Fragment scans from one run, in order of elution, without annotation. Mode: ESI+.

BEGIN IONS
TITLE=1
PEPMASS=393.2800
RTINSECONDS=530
268.179 100
311.166 63
354.225 50
349.051 42
200.978 41
309.221 35
311.180 33
313.198 33
351.160 30
281.222 25
300.196 25
323.218 25
379.308 22
311.016 21
243.216 21
288.322 21
252.801 20
172.120 20
303.182 20
311.220 20
310.874 19
276.878 19
END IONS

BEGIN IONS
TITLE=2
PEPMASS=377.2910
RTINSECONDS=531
335.165 100
340.241 34
295.139 16
333.147 15
336.175 13
337.173 11
340.205 11
339.072 10
226.174 10
321.057 9
334.163 9
254.196 9
251.186 8
267.212 8
274.335 8
338.931 8
334.143 8
333.265 7
249.897 7
211.144 6
250.167 6
338.918 6
END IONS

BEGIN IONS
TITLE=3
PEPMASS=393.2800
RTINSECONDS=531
361.090 100
121.106 78
354.225 70
348.056 60
354.052 50
279.931 43
305.060 43
131.088 41
164.871 40
303.190 40
336.309 40
293.220 37
313.187 36
331.202 36
336.199 34
212.141 33
354.341 32
268.173 29
311.185 29
350.070 29
267.184 28
276.875 27
END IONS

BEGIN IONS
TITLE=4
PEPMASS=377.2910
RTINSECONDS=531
335.166 100
340.238 37
333.148 24
336.170 19
321.059 19
251.187 12
218.898 12
340.207 10
339.075 9
171.112 9
331.135 9
332.136 9
337.174 8
337.953 8
218.955 8
281.203 7
277.890 7
333.134 7
299.179 7
245.899 7
279.192 7
260.877 6
END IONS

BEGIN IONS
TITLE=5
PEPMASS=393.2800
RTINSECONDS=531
268.179 100
303.190 93
216.837 92
236.841 87
354.220 86
353.018 70
199.256 69
266.810 67
235.150 62
200.978 60
319.234 59
182.116 58
350.061 52
356.243 50
350.884 50
246.857 48
349.196 47
268.826 46
311.168 43
221.954 43
268.841 42
360.193 41
END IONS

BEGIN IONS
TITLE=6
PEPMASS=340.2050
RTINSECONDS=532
213.866 100
301.075 91
230.868 73
255.054 49
258.858 49
242.940 45
321.209 42
215.863 42
218.869 39
215.888 39
312.195 38
303.193 37
170.863 37
299.188 37
140.981 35
224.865 35
283.072 35
186.886 34
259.868 32
209.896 29
301.134 29
231.065 27
END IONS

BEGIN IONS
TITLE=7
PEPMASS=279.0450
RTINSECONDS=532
201.047 100
202.048 11
213.889 7
223.876 5
END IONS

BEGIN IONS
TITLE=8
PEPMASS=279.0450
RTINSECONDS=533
201.047 100
202.048 11
206.943 9
END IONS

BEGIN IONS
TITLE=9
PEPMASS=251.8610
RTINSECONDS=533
216.988 100
133.105 98
169.903 75
239.268 52
169.914 47
211.085 41
212.144 38
193.985 35
192.981 33
166.920 32
231.012 32
135.872 32
211.056 30
237.168 29
195.878 28
219.092 28
83.956 26
212.052 26
211.002 24
215.075 24
236.161 23
151.868 20
END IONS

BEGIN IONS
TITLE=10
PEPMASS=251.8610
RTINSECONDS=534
192.980 100
168.943 66
134.892 65
211.015 60
209.923 48
212.139 44
169.900 42
169.913 41
211.001 40
173.030 39
234.977 39
192.088 38
108.049 36
174.026 36
195.022 35
190.893 32
194.988 31
167.058 30
234.062 29
233.120 28
234.095 27
151.894 26
END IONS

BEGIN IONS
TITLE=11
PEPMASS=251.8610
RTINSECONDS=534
201.049 100
210.989 54
140.956 49
97.061 47
183.084 36
204.952 36
151.917 30
206.017 30
175.915 29
112.081 27
140.052 27
208.128 26
212.984 26
212.088 26
167.011 25
211.088 24
186.948 23
192.989 23
195.119 22
194.952 22
192.976 22
202.941 22
END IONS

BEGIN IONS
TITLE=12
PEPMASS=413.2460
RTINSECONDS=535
334.836 100
403.029 53
347.927 44
156.146 40
303.047 38
332.009 38
353.228 38
196.016 35
354.230 33
306.833 31
335.161 29
350.063 29
207.853 27
267.856 26
401.401 26
162.041 25
338.651 25
284.189 25
395.069 23
89.091 23
135.010 22
396.267 21
END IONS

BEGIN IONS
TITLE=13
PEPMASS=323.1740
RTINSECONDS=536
201.865 100
284.298 74
266.896 38
215.888 35
141.961 31
213.893 30
198.988 29
202.862 26
196.033 25
241.885 23
265.871 21
265.259 21
214.930 19
157.875 19
274.924 19
248.883 18
157.894 17
285.119 16
269.048 16
199.873 15
212.970 15
241.985 15
END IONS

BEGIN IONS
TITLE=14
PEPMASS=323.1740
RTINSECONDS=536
201.867 100
173.865 32
266.998 25
213.095 24
308.181 23
201.212 22
242.869 20
202.859 19
173.041 19
242.833 18
289.178 18
261.844 17
318.901 17
238.882 15
212.029 13
241.056 13
265.877 13
218.870 13
163.992 13
298.788 13
244.871 12
282.943 12
END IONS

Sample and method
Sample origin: Lecanicillium psalliotae
MS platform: Xevo TQ MS
Study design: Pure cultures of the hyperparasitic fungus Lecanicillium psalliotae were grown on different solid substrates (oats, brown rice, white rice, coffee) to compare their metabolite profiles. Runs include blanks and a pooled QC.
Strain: H35
Medium: brown rice
Study: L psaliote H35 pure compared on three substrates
